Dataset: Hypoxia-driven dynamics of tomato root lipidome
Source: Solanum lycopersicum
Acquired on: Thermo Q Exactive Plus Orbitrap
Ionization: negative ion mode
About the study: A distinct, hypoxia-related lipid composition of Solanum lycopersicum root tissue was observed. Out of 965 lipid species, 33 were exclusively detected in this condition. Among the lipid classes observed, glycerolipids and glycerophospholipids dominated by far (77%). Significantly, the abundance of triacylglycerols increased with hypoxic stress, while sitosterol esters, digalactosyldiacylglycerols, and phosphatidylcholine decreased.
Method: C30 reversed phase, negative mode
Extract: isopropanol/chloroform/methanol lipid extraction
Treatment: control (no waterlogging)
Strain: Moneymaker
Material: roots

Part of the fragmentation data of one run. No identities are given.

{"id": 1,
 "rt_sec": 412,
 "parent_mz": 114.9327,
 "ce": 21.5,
 "peak_list": {"114.9327": 100, "99.9243": 88, "68.9942": 18, "97.9299": 11, "69.9282": 7, "69.9239": 7}}

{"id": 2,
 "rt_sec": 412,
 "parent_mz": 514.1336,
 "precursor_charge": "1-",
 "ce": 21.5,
 "peak_list": {"69.9689": 100, "200.8581": 93, "99.9244": 92, "199.8503": 73, "355.1586": 57, "404.2783": 11, "98.1239": 11, "158.9745": 11}}

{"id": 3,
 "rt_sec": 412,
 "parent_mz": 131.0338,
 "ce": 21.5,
 "peak_list": {"113.9249": 100, "87.0437": 31, "99.9243": 28, "131.0336": 24, "85.0642": 19, "98.9377": 9, "77.0052": 4, "121.9264": 4}}

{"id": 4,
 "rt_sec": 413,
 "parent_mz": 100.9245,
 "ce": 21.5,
 "peak_list": {"100.9246": 100, "83.9294": 2}}

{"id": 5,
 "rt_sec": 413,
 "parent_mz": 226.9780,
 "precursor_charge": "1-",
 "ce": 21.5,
 "peak_list": {"112.9842": 100, "68.9943": 6, "209.1178": 5}}

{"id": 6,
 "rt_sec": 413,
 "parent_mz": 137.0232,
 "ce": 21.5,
 "peak_list": {"137.0232": 100, "93.0331": 69, "70.9096": 35, "70.9137": 28, "99.9247": 11}}

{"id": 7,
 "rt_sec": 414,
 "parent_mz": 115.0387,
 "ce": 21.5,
 "peak_list": {"99.9243": 100, "97.9299": 8, "68.9942": 8}}

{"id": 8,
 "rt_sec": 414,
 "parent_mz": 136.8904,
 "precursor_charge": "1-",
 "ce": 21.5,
 "peak_list": {"136.8905": 100, "93.0331": 11, "123.9090": 1}}

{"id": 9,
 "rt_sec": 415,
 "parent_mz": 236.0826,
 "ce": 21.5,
 "peak_list": {"178.0398": 100, "69.9098": 73, "176.0250": 46, "103.9187": 36, "69.9054": 24, "190.9282": 16, "107.9251": 16, "236.0839": 16, "174.0096": 14, "91.9297": 13, "145.9298": 11, "204.9402": 10, "53.0090": 10, "174.0538": 10, "55.0717": 9, "153.0501": 9}}

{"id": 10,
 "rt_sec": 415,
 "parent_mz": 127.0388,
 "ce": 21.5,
 "peak_list": {"70.8774": 100, "83.0488": 94, "127.0387": 56, "70.8816": 55, "125.1092": 24}}

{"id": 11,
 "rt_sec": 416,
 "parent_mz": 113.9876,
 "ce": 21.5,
 "peak_list": {"68.9942": 100, "69.9976": 88, "97.9298": 49, "113.9875": 20}}

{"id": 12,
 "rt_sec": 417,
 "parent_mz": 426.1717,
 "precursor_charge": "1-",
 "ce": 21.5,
 "peak_list": {"381.1742": 100, "99.9243": 64, "144.9224": 49, "115.9193": 36, "100.9322": 18, "152.9809": 4, "73.0288": 4, "116.9272": 3}}

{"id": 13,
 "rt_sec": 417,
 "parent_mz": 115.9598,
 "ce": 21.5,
 "peak_list": {"99.9243": 100, "115.9628": 5}}

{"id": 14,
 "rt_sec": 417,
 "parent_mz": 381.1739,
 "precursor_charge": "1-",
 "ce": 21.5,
 "peak_list": {"381.1739": 100, "116.9272": 8, "70.9133": 3, "99.9243": 2, "369.1731": 1, "70.9090": 1, "337.1845": 1, "87.9434": 1, "227.0946": 1, "375.9490": 1, "207.1406": 1, "223.9733": 1, "245.9921": 1}}

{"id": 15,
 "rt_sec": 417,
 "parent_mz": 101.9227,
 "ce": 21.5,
 "peak_list": {"99.9243": 100, "101.9226": 50}}

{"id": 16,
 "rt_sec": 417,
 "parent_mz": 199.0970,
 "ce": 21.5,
 "peak_list": {"199.0968": 100, "155.1068": 91, "99.9245": 51, "156.8934": 48, "71.0901": 41, "96.9248": 35, "71.0935": 33, "110.9416": 33, "97.9297": 28, "71.0848": 27, "152.9153": 21, "182.8594": 19, "155.0701": 15, "161.8840": 15}}

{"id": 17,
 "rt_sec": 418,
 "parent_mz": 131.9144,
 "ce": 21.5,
 "peak_list": {"115.9193": 100, "100.9321": 6, "99.9242": 5}}

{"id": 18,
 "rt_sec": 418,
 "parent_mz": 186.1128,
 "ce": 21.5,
 "peak_list": {"186.1127": 100, "125.0958": 70, "158.8919": 11, "142.8969": 6, "139.8882": 4, "127.8883": 4, "115.9192": 4, "142.0939": 3, "169.0859": 3, "55.0476": 2}}

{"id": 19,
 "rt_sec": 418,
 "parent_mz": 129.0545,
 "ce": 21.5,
 "peak_list": {"70.9427": 100, "99.9243": 79, "85.0278": 57, "129.0542": 44, "101.0230": 27, "125.0762": 16}}

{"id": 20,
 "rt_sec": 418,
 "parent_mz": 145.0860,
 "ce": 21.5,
 "peak_list": {"115.9194": 100, "100.9322": 66, "101.9323": 9, "116.9195": 9, "99.9244": 8, "116.9274": 4}}

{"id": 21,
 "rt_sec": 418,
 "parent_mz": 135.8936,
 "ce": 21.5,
 "peak_list": {"135.8936": 100, "70.8929": 25, "99.9243": 11, "93.0330": 7, "115.0683": 4, "79.0014": 4}}

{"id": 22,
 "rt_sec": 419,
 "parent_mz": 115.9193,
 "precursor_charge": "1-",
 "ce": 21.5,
 "peak_list": {"115.9194": 100, "99.9243": 11}}

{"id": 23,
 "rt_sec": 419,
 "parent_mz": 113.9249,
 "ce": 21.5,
 "peak_list": {"113.9249": 100, "68.9943": 22, "69.9976": 22, "97.9298": 12}}

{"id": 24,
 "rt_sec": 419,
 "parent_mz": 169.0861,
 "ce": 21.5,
 "peak_list": {"125.0959": 100, "169.0861": 39, "125.0594": 10, "97.0644": 8, "71.0486": 8, "149.8208": 4, "62.9072": 3, "117.0578": 3}}

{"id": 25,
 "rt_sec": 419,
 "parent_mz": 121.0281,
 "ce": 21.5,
 "peak_list": {"121.0281": 100, "94.0283": 6, "104.9878": 2}}

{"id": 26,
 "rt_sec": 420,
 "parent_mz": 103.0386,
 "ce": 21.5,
 "peak_list": {"57.0331": 100, "100.9245": 81, "103.0387": 80, "99.9244": 38}}

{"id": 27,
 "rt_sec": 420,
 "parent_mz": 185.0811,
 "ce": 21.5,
 "peak_list": {"141.0909": 100, "185.0811": 73, "156.8936": 58, "140.8989": 44, "125.0959": 33, "123.0801": 14, "99.9245": 7, "141.9038": 7, "170.1831": 6, "66.0463": 6, "80.0493": 5}}

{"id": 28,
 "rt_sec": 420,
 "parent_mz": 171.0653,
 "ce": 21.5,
 "peak_list": {"127.0751": 100, "171.0656": 37, "127.1115": 21, "111.0804": 10, "109.0646": 8, "63.9651": 8, "116.9021": 7, "112.8541": 6}}

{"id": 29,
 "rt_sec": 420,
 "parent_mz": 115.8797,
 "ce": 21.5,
 "peak_list": {"99.9243": 100, "115.8789": 6}}

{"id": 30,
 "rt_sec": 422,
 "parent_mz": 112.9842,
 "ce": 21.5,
 "peak_list": {"68.9942": 100, "112.9842": 10}}

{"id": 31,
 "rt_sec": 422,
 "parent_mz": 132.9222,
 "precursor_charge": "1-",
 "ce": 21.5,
 "peak_list": {"115.9193": 100, "132.9222": 19, "100.9322": 8, "116.9195": 4}}

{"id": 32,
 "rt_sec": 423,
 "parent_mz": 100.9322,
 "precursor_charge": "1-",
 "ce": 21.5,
 "peak_list": {"100.9322": 100, "99.9244": 29, "100.9246": 26, "100.9661": 1}}

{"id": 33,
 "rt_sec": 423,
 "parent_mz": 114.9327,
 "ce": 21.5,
 "peak_list": {"114.9327": 100, "99.9243": 94, "68.9942": 11, "97.9301": 9}}

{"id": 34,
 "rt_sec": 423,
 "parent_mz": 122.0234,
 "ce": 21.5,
 "peak_list": {"122.0235": 100, "94.0284": 25, "52.9282": 5}}

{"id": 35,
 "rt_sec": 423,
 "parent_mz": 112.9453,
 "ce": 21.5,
 "peak_list": {"68.9942": 100}}

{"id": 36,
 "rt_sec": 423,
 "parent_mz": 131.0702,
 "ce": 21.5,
 "peak_list": {"113.9248": 100, "99.9242": 35, "87.0436": 29, "131.0701": 21, "85.0643": 10, "98.9379": 6, "53.9645": 4}}

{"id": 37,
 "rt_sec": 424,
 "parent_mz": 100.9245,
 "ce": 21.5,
 "peak_list": {"100.9322": 100, "99.9243": 34, "100.9246": 29, "100.9673": 1}}

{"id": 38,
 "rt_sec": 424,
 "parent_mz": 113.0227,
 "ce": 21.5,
 "peak_list": {"68.9942": 100}}

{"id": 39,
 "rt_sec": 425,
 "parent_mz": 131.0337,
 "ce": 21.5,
 "peak_list": {"113.9249": 100, "69.9610": 33, "99.9242": 27, "87.0437": 26, "85.0644": 14, "131.0339": 10, "59.0123": 4, "73.0248": 4, "53.0057": 3, "70.0067": 3}}

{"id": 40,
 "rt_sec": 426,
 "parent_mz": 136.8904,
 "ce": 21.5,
 "peak_list": {"136.8905": 100, "93.0331": 10, "69.9127": 8, "69.9170": 6, "101.9585": 2, "53.0768": 1}}

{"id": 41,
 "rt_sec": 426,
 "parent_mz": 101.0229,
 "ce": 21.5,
 "peak_list": {"71.0842": 100, "71.0892": 74, "71.0925": 67}}

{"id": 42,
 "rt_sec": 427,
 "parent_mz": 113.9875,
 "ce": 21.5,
 "peak_list": {"68.9942": 100, "69.9976": 88, "97.9297": 40, "113.9877": 17}}

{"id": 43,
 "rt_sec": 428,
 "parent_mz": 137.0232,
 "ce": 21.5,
 "peak_list": {"137.0232": 100, "93.0331": 88, "70.8809": 29, "70.8769": 26, "109.8956": 14}}

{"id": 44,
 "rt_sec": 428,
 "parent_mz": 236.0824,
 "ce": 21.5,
 "peak_list": {"178.0401": 100, "176.0244": 88, "103.9187": 65, "91.9300": 36, "236.0831": 28, "174.0086": 22, "146.9373": 16, "87.9234": 15, "112.9839": 14, "145.9299": 12, "84.9570": 12}}

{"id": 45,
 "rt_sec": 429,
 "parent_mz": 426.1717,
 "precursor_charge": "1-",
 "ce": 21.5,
 "peak_list": {"381.1738": 100, "99.9243": 56, "144.9222": 40, "115.9194": 31, "100.9321": 15, "116.9275": 4}}

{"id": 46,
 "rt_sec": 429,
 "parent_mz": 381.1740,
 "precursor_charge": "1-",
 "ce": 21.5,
 "peak_list": {"381.1739": 100, "116.9271": 8, "337.1846": 2, "115.9189": 1, "100.9316": 1, "255.8708": 1}}

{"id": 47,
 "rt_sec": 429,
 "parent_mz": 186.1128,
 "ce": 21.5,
 "peak_list": {"186.1126": 100, "125.0959": 62, "158.8920": 9, "142.8968": 6, "142.0945": 4, "99.9241": 3, "117.9772": 3, "169.0853": 3, "139.8882": 3}}

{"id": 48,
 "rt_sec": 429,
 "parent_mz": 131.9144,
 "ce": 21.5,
 "peak_list": {"115.9193": 100, "99.9243": 7, "100.9322": 6}}

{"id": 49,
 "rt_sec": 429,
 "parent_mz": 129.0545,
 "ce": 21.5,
 "peak_list": {"99.9243": 100, "85.0280": 88, "129.0544": 46, "100.9622": 20, "84.9369": 20, "72.0841": 18}}

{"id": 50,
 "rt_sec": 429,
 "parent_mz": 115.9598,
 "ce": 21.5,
 "peak_list": {"99.9243": 100, "70.9117": 8, "115.9597": 6}}

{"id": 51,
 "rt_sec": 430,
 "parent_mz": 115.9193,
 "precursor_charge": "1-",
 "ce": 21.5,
 "peak_list": {"115.9193": 100, "99.9243": 11}}

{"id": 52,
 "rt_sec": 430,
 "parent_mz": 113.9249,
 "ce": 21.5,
 "peak_list": {"113.9249": 100, "69.9975": 20, "68.9942": 20, "97.9298": 11, "57.0330": 1}}

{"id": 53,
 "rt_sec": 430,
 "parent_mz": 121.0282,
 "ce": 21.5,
 "peak_list": {"121.0281": 100, "70.7823": 8, "94.0285": 5, "70.7781": 5}}

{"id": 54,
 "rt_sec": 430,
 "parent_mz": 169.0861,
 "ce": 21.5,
 "peak_list": {"125.0959": 100, "169.0861": 44, "71.0486": 8, "125.0594": 8, "97.0646": 6, "151.0501": 3}}

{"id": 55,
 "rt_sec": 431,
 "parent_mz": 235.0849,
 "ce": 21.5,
 "peak_list": {"145.0159": 100, "146.9582": 88, "103.9190": 76, "199.8517": 55, "106.9270": 50, "90.9321": 50, "184.1790": 40, "111.0380": 38}}

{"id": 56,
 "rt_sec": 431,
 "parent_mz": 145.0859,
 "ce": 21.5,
 "peak_list": {"115.9193": 100, "100.9322": 83, "116.9195": 11, "101.9322": 9, "99.9243": 6, "116.9273": 4, "101.0595": 3}}

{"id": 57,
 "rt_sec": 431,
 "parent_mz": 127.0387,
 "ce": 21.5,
 "peak_list": {"83.0486": 100, "71.0343": 98, "127.0383": 54, "71.0301": 43}}

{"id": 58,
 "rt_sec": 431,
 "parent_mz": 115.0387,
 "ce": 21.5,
 "peak_list": {"99.9243": 100, "97.9299": 8, "68.9942": 8}}

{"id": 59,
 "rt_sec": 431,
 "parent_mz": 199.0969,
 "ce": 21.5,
 "peak_list": {"199.0962": 100, "155.1061": 73, "99.9245": 48, "71.0876": 47, "156.8937": 46, "96.9246": 36, "97.9295": 33, "110.9419": 31, "71.0914": 28, "152.9150": 26, "182.8598": 24, "155.8928": 21, "154.9454": 14, "137.0952": 13, "154.8933": 13, "135.8473": 13, "137.9913": 12, "71.0819": 10}}

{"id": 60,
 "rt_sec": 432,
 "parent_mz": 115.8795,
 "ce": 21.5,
 "peak_list": {"99.9243": 100, "70.5641": 10}}
